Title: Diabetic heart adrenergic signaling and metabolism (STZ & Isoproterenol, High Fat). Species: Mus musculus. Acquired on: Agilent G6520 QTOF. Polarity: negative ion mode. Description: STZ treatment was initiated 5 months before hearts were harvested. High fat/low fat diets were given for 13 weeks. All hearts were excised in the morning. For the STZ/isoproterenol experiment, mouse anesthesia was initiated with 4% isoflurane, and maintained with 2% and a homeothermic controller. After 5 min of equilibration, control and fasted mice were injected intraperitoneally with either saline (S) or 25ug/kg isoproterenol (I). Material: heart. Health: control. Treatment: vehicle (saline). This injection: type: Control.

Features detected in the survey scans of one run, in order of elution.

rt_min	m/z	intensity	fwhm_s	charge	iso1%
2.33	199.031	8.5e2	13	-	-
2.35	709.532	3.8e3	11	1	52
2.35	515.142	1.7e3	14	1	45
2.35	395.085	1.7e3	9	-	-
2.35	421.215	1.4e3	8	-	-
2.35	666.544	1.3e3	8	-	-
2.35	691.507	1.3e3	9	-	-
2.35	501.088	1.3e3	6	-	-
2.35	615.881	1.1e3	12	-	-
2.35	397.082	8.2e2	8	-	-
2.37	277.052	3.6e3	27	-	-
2.37	519.099	2.6e3	5	-	-
2.37	315.088	2.2e3	6	-	-
2.38	367.235	3.9e3	6	-	-
2.38	309.213	1.6e3	12	-	-
2.38	516.282	1.5e3	4	-	-
2.38	937.984	1.2e3	18	-	-
2.38	525.275	1.2e3	5	-	-
2.40	1169.613	3.2e3	5	1	72
2.40	331.257	3.1e3	6	-	-
2.40	271.095	2.9e3	5	-	-
2.40	1125.641	2.7e3	8	1	62
2.40	277.112	2.4e3	7	-	-
2.40	305.239	1.6e3	5	-	-
2.40	620.584	1.6e3	11	-	-
2.40	727.535	1.6e3	9	-	-
2.40	329.238	1.6e3	6	-	-
2.40	798.549	1.4e3	5	-	-
2.40	145.011	1.4e3	10	-	-
2.40	747.500	8.5e2	8	-	-
2.42	774.542	3.1e3	5	-	-
2.42	483.239	3.1e3	6	-	-
2.42	776.551	3.0e3	4	-	-
2.42	576.315	2.8e3	6	1	43
2.42	542.308	2.3e3	5	-	-
2.42	199.165	2.3e3	4	-	-
2.42	1000.548	2.1e3	4	1	53
2.42	574.305	2.0e3	4	-	-
2.42	511.202	2.0e3	6	-	-
2.42	1149.680	1.9e3	5	-	-
2.42	289.053	1.9e3	42	-	-
2.42	1002.562	1.6e3	5	-	-
2.42	746.507	1.5e3	8	-	-
2.42	202.102	1.3e3	9	-	-
2.42	476.296	1.2e3	8	-	-
2.42	517.227	1.1e3	6	-	-
2.42	299.248	1.0e3	4	-	-
2.42	1016.575	9.8e2	6	-	-
2.43	793.541	3.7e3	48	-	-
2.43	498.332	3.6e3	5	-	-
2.43	468.238	3.6e3	9	-	-
2.43	518.307	3.1e3	8	-	-
2.43	461.259	3.0e3	6	1	41
2.43	271.221	3.0e3	7	-	-
2.43	267.190	3.0e3	8	-	-
2.43	1073.638	2.9e3	5	1	69
2.43	990.562	2.8e3	5	1	51
2.43	460.247	2.8e3	6	-	-
2.43	1004.576	2.5e3	5	1	62
2.43	544.306	2.2e3	9	-	-
2.43	614.300	2.1e3	5	-	-
2.43	520.326	1.9e3	7	-	-
2.43	551.302	1.9e3	6	-	-
2.43	1101.665	1.8e3	5	1	71
2.43	978.558	1.8e3	6	-	-
2.43	171.132	1.8e3	5	-	-
2.43	952.546	1.7e3	7	-	-
2.43	564.327	1.6e3	7	-	-
2.43	478.289	1.5e3	10	-	-
2.43	129.024	1.3e3	7	-	-
2.43	242.076	1.2e3	6	-	-
2.43	571.328	1.2e3	8	-	-
2.43	526.295	1.2e3	7	-	-
2.43	125.031	1.2e3	9	-	-
2.43	772.521	1.2e3	9	-	-
2.43	1014.558	1.1e3	4	-	-
2.43	970.593	1.1e3	6	1	77
2.43	750.539	1.1e3	9	-	-
2.43	466.298	1.0e3	7	-	-
2.43	501.348	1.0e3	4	-	-
2.45	928.546	3.7e3	6	1	46
2.45	356.095	3.5e3	8	-	-
2.45	930.559	3.2e3	7	1	43
2.45	241.076	2.5e3	9	-	-
2.45	608.375	2.3e3	5	1	53
2.45	495.215	2.2e3	10	-	-
2.45	124.998	2.2e3	8	-	-
2.45	224.065	2.1e3	6	-	-
2.45	958.593	2.0e3	5	1	62
2.45	942.562	1.7e3	6	-	-
2.45	491.229	1.7e3	8	-	-
2.45	474.314	1.6e3	4	-	-
2.45	1105.709	1.6e3	5	1	44
2.45	954.558	1.6e3	6	1	48
2.45	423.241	1.5e3	6	-	-
2.45	636.337	1.4e3	8	-	-
2.45	1103.683	1.3e3	6	-	-
2.45	1018.592	1.2e3	5	-	-
2.45	957.580	1.2e3	6	-	-
2.45	125.028	1.1e3	8	-	-
2.45	242.175	8.1e2	8	-	-
2.47	332.050	3.5e3	11	-	-
2.47	296.075	3.3e3	8	-	-
2.47	946.592	3.1e3	7	1	57
2.47	180.014	3.0e3	8	-	-
2.47	570.331	2.8e3	8	-	-
2.47	479.290	2.7e3	7	-	-
2.47	918.563	2.6e3	6	1	51
2.47	960.606	2.4e3	6	1	57
2.47	1081.666	2.2e3	6	1	61
2.47	243.190	1.9e3	9	-	-
2.47	442.271	1.6e3	7	-	-
2.47	572.330	1.6e3	11	-	-
2.47	451.269	1.4e3	9	-	-
2.47	516.294	1.3e3	6	-	-
2.47	974.616	1.2e3	5	-	-
2.47	470.294	9.5e2	7	-	-
2.47	78.957	9.2e2	6	-	-
2.47	455.208	8.5e2	7	-	-
2.48	596.376	3.6e3	7	1	33
2.48	618.323	3.1e3	8	1	47
2.48	431.207	3.0e3	8	1	34
2.48	496.274	2.3e3	9	-	-
2.48	334.047	2.2e3	5	-	-
2.48	493.200	2.0e3	10	-	-
2.48	444.285	1.4e3	8	-	-
2.48	419.247	1.4e3	8	-	-
2.48	546.302	1.1e3	8	-	-
2.50	467.183	2.3e3	6	-	-
2.50	421.221	2.1e3	8	-	-
2.50	588.250	1.9e3	6	1	40
2.50	521.233	1.3e3	6	-	-
2.50	143.103	1.2e3	9	-	-
2.50	485.249	1.1e3	8	-	-
2.52	610.392	2.3e3	6	-	-
2.52	215.159	1.7e3	7	-	-
2.52	616.283	1.7e3	6	-	-
2.52	894.922	9.5e2	7	-	-
2.53	213.142	2.1e3	5	-	-
2.53	794.928	8.5e2	9	-	-
2.53	480.958	8.2e2	8	-	-
2.53	844.927	8.1e2	13	-	-
2.55	263.039	1.6e3	16	-	-
2.55	746.496	9.7e2	27	-	-
2.55	581.942	9.6e2	7	-	-
2.55	672.537	8.0e2	24	-	-
2.55	519.107	7.7e2	8	-	-
2.57	187.128	1.9e3	10	-	-
2.57	141.013	1.2e3	91	-	-
2.58	115.072	1.1e3	8	-	-
2.58	944.917	8.3e2	11	-	-
2.60	850.478	2.0e3	27	-	-
2.60	265.032	9.8e2	32	-	-
2.61	172.953	2.3e3	80	-	-
2.61	168.062	1.1e3	10	-	-
2.61	819.601	1.0e3	36	-	-
2.65	304.058	1.1e3	8	-	-
2.66	208.065	9.8e2	41	-	-
2.68	248.966	1.4e3	56	-	-
2.68	430.964	7.8e2	16	-	-
2.71	812.494	8.5e2	14	-	-
2.73	112.048	3.0e3	32	-	-
2.73	168.059	1.4e3	15	-	-
2.73	465.124	1.3e3	12	-	-
2.73	657.561	1.2e3	68	-	-
2.73	269.050	1.1e3	13	-	-
2.75	322.982	9.9e2	14	-	-
2.76	258.914	1.3e3	37	-	-
2.78	283.101	1.2e3	8	-	-
2.78	626.328	8.7e2	17	-	-
2.80	247.039	8.6e2	27	-	-
2.81	301.013	9.5e2	19	-	-
2.81	265.113	8.8e2	9	-	-
2.83	143.039	9.3e2	11	-	-
2.85	110.022	1.5e3	23	-	-
2.86	269.049	1.4e3	22	-	-
2.88	253.086	3.2e3	37	-	-
2.88	530.296	1.3e3	5	-	-
2.88	578.540	8.4e2	30	1	40
2.90	598.197	3.2e3	14	-	-
2.90	326.102	2.1e3	22	-	-
2.90	304.054	1.7e3	35	-	-
2.90	303.059	7.8e2	8	-	-
2.91	546.248	3.7e3	11	1	37
2.91	600.210	2.5e3	18	1	43
2.91	640.181	2.3e3	12	1	32
2.91	578.238	2.2e3	11	-	-
2.91	329.243	1.7e3	14	-	-
2.91	465.118	1.3e3	13	-	-
2.91	200.052	9.8e2	19	-	-
2.91	636.197	8.6e2	43	-	-
2.93	1071.522	3.5e3	10	1	71
2.93	560.227	2.4e3	13	1	29
2.93	266.083	1.6e3	27	-	-
2.93	214.042	1.3e3	12	-	-
2.93	601.209	1.2e3	9	-	-
2.93	604.206	9.0e2	16	-	-
2.93	161.040	8.0e2	19	-	-
2.95	1025.539	2.5e3	10	1	65
2.95	303.225	2.5e3	15	1	32
2.95	606.267	1.3e3	12	-	-
2.95	604.215	1.0e3	7	-	-
2.95	200.050	9.6e2	21	-	-
2.95	409.239	8.6e2	10	-	-
2.96	1023.524	8.8e2	10	-	-
2.98	351.212	2.3e3	9	-	-
2.98	479.170	1.8e3	12	-	-
2.98	1001.541	1.5e3	10	1	72
2.98	1005.569	1.4e3	12	1	55
2.98	888.517	1.0e3	16	-	-
2.98	439.264	9.9e2	12	-	-
2.98	309.140	9.8e2	6	-	-
3.00	522.252	2.0e3	19	-	-
3.00	1003.557	1.7e3	9	1	55
3.00	520.245	1.2e3	11	-	-
3.00	1047.529	1.0e3	7	-	-
3.01	498.250	2.2e3	12	-	-
3.01	326.103	1.7e3	8	-	-
3.01	395.243	1.6e3	10	1	36
3.01	977.538	1.3e3	9	1	50
3.01	886.538	1.3e3	31	1	67
3.01	503.282	1.2e3	22	-	-
3.01	146.024	9.6e2	82	-	-
3.01	140.010	8.8e2	18	-	-
3.01	496.230	8.3e2	11	-	-
3.01	236.021	8.2e2	9	-	-
3.01	938.538	7.9e2	6	-	-
3.03	425.245	2.0e3	7	-	-
3.03	839.473	2.0e3	11	-	-
3.03	168.985	1.9e3	9	-	-
3.03	154.942	1.6e3	74	-	-
3.03	391.277	1.3e3	42	-	-
3.03	1027.544	9.9e2	11	1	51
3.03	979.554	8.7e2	7	-	-
3.05	381.228	3.5e3	8	1	25
3.05	534.226	2.9e3	12	1	37
3.05	196.032	2.8e3	20	-	-
3.05	504.295	1.3e3	15	-	-
3.05	461.273	1.3e3	9	-	-
3.05	530.290	1.2e3	22	1	31
3.06	536.235	3.4e3	13	1	44
3.06	241.066	1.9e3	13	-	-
3.06	469.275	1.2e3	9	-	-
3.06	435.203	9.1e2	11	-	-
3.08	323.183	2.8e3	8	1	17
3.08	367.218	2.6e3	11	-	-
3.08	450.268	2.4e3	9	-	-
3.08	474.252	2.4e3	11	1	33
3.08	269.046	1.4e3	31	-	-
3.08	483.299	1.1e3	11	-	-
3.08	407.147	1.0e3	28	-	-
3.08	552.208	8.9e2	16	-	-
3.08	864.479	8.5e2	26	-	-
3.10	817.621	1.7e3	44	-	-
3.10	494.232	1.6e3	16	-	-
3.10	411.234	1.3e3	9	-	-
3.10	309.269	8.0e2	17	-	-
3.11	510.225	3.8e3	14	-	-
3.11	815.471	2.5e3	11	1	63
3.11	506.312	2.0e3	18	1	34
3.11	284.259	1.8e3	30	-	-
3.11	438.278	1.5e3	21	-	-
3.11	933.570	9.3e2	11	1	37
3.11	455.269	8.6e2	12	-	-
3.11	208.068	8.5e2	10	-	-
3.11	269.239	7.8e2	37	-	-
3.13	512.222	1.7e3	15	-	-
3.13	242.070	1.2e3	10	-	-
3.13	247.035	8.6e2	20	-	-
3.13	596.209	7.9e2	13	-	-
3.15	213.118	2.8e3	39	-	-
3.15	354.204	9.5e2	9	-	-
3.15	407.152	9.4e2	15	-	-
3.15	863.505	8.7e2	19	-	-
3.15	485.271	8.6e2	9	-	-
3.15	223.075	8.3e2	11	-	-
3.15	672.531	7.8e2	37	-	-
3.16	318.973	1.8e3	7	-	-
3.16	494.311	1.6e3	20	-	-
3.16	441.241	1.4e3	10	-	-
3.16	936.551	1.1e3	12	-	-
3.16	511.227	1.0e3	15	-	-
3.16	938.548	9.2e2	11	-	-
3.16	135.044	8.4e2	46	-	-
3.16	330.972	7.7e2	8	-	-
3.18	163.056	3.0e3	48	-	-
3.18	397.214	2.4e3	11	1	23
3.18	554.236	1.0e3	6	-	-
3.18	258.067	9.8e2	40	-	-
3.18	554.325	9.5e2	12	-	-
3.18	227.196	8.5e2	25	-	-
3.18	361.192	8.2e2	10	-	-
3.18	583.252	7.7e2	4	-	-
3.20	168.061	2.5e3	35	-	-
3.20	289.132	1.9e3	43	-	-
3.20	60.992	1.1e3	31	-	-
3.21	349.196	3.0e3	9	-	-
3.21	589.416	8.6e2	8	-	-
3.21	233.067	8.3e2	13	-	-
3.23	143.040	1.3e3	16	-	-
3.23	1186.124	1.3e3	7	1	31
3.23	258.070	1.3e3	6	-	-
3.23	845.617	8.5e2	8	-	-
3.24	843.497	2.7e3	19	1	70
3.24	588.417	2.1e3	11	1	37
3.24	936.556	1.3e3	26	1	65
3.24	872.533	7.9e2	24	-	-
3.26	263.109	2.3e3	44	-	-
3.26	397.148	8.8e2	6	-	-
3.28	603.435	2.0e3	14	-	-
3.28	218.031	9.7e2	11	-	-
3.28	399.120	8.5e2	5	-	-
3.29	767.481	3.4e3	7	1	48
3.29	268.976	3.2e3	10	-	-
3.29	445.354	9.9e2	12	-	-
3.29	913.520	8.6e2	20	-	-
3.29	806.504	8.5e2	5	-	-
3.31	914.517	9.8e2	19	-	-
3.33	383.133	2.4e3	10	1	29
3.33	251.125	1.8e3	8	-	-
3.33	465.121	1.2e3	16	-	-
3.33	711.925	9.4e2	33	-	-
3.33	937.984	8.9e2	95	-	-
3.33	247.037	8.6e2	21	-	-
3.34	590.432	3.3e3	14	1	37
3.34	560.421	2.0e3	12	1	32
3.34	869.514	1.6e3	27	1	59
3.34	143.037	1.5e3	17	-	-
3.34	788.493	8.2e2	19	-	-
3.34	219.039	8.1e2	17	-	-
3.36	446.324	1.8e3	12	-	-
3.36	271.096	1.4e3	36	-	-
3.36	418.289	8.1e2	8	-	-
3.38	184.013	1.5e3	16	-	-
3.38	813.497	9.0e2	37	-	-
3.39	794.515	3.7e3	10	-	-
3.39	369.115	3.0e3	12	1	28
3.39	434.226	1.8e3	12	-	-
3.39	748.501	9.7e2	12	-	-
3.41	845.507	1.2e3	12	-	-
3.41	914.528	1.1e3	16	-	-
3.41	576.433	1.1e3	10	-	-
3.41	474.349	1.1e3	13	-	-
3.41	197.023	8.5e2	13	-	-
3.41	762.497	8.4e2	8	-	-
3.43	242.072	1.8e3	40	-	-
3.43	310.141	1.6e3	14	-	-
3.43	435.230	1.3e3	10	-	-
3.43	762.506	1.1e3	16	1	49
3.43	788.504	1.1e3	55	1	61
3.43	768.510	1.0e3	6	-	-
3.43	641.538	9.3e2	30	-	-
3.44	840.509	2.6e3	13	-	-
3.44	151.056	2.1e3	61	-	-
3.44	912.536	1.6e3	24	-	-
3.44	836.525	1.2e3	29	-	-
3.44	337.176	9.0e2	15	-	-
3.44	205.046	8.0e2	18	-	-
3.46	913.552	1.1e3	13	-	-
3.46	355.112	1.0e3	13	-	-
3.46	915.533	8.2e2	25	-	-
3.46	872.518	8.0e2	12	-	-
3.49	616.450	3.3e3	16	1	41
3.49	794.532	2.5e3	8	-	-
3.49	399.245	9.9e2	12	-	-
3.49	837.528	8.9e2	18	-	-
3.49	110.032	7.9e2	17	-	-
3.51	275.161	3.5e3	12	1	16
3.51	795.518	2.8e3	26	-	-
3.51	812.495	1.5e3	39	-	-
3.51	222.092	1.5e3	52	-	-
3.51	845.521	9.9e2	6	-	-
3.51	353.122	9.2e2	17	-	-
3.51	208.065	9.2e2	26	-	-
3.51	818.617	8.1e2	27	-	-
3.51	554.325	8.0e2	17	-	-
3.53	775.528	2.2e3	19	-	-
3.53	636.196	7.9e2	33	-	-
3.54	409.301	2.8e3	10	1	38
3.54	801.487	2.3e3	14	1	68
3.54	283.024	1.6e3	25	-	-
3.54	176.039	1.4e3	159	-	-
3.54	323.160	1.4e3	14	-	-
3.54	247.040	8.3e2	40	-	-
3.54	851.498	7.8e2	20	1	77
3.56	165.071	3.3e3	70	-	-
3.56	839.516	2.5e3	31	-	-
3.56	114.027	2.2e3	31	-	-
3.56	959.952	1.3e3	115	-	-
3.58	863.541	1.8e3	33	-	-
3.58	914.536	1.1e3	13	-	-
3.58	223.093	1.1e3	16	-	-
3.58	315.129	9.9e2	11	-	-
3.58	845.633	9.8e2	36	-	-
3.58	212.084	8.9e2	12	-	-
3.59	258.068	1.4e3	32	-	-
3.61	796.507	1.7e3	14	-	-
3.61	620.582	1.0e3	28	-	-
3.63	862.536	3.5e3	41	-	-
3.63	385.299	1.1e3	10	-	-
